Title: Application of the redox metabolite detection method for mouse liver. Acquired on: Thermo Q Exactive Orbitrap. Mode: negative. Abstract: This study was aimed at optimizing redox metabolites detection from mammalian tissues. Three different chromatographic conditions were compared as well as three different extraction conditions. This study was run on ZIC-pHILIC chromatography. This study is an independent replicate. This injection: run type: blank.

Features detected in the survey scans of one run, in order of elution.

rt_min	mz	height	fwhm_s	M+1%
10.24	239.129	2.1e4	11	-
10.24	264.925	2.1e4	7	-
10.24	83.050	1.9e4	9	-
10.24	128.997	1.8e4	11	-
10.28	224.060	9.9e4	4	-
10.28	478.263	4.7e4	8	33
10.28	510.253	2.7e4	8	-
10.28	335.017	2.6e4	18	-
10.28	197.155	2.3e4	77	-
10.28	439.113	2.3e4	10	-
10.28	258.894	2.2e4	50	-
10.28	181.087	2.0e4	15	-
10.28	460.253	1.9e4	14	-
10.28	168.949	1.9e4	24	-
10.28	476.247	1.9e4	9	-
10.28	137.987	1.8e4	11	-
10.28	528.263	1.6e4	16	-
10.30	512.269	7.4e4	8	27
10.30	494.258	3.1e4	10	-
10.30	279.127	3.1e4	6	-
10.30	365.975	2.5e4	9	-
10.30	280.983	2.5e4	10	-
10.30	281.143	2.2e4	7	-
10.30	344.979	2.0e4	7	-
10.32	134.865	5.1e4	35	-
10.32	295.885	4.4e4	10	-
10.32	133.014	3.5e4	91	-
10.32	125.900	3.0e4	11	-
10.32	327.180	2.1e4	16	-
10.32	330.871	2.0e4	28	-
10.32	426.937	1.9e4	13	-
10.35	132.868	9.7e4	64	-
10.35	136.999	3.8e4	13	-
10.35	244.985	2.8e4	10	-
10.35	136.863	2.7e4	22	-
10.35	201.077	2.0e4	13	-
10.35	97.029	2.0e4	15	-
10.35	251.148	1.9e4	7	-
10.35	137.941	1.8e4	9	-
10.35	192.103	1.8e4	18	-
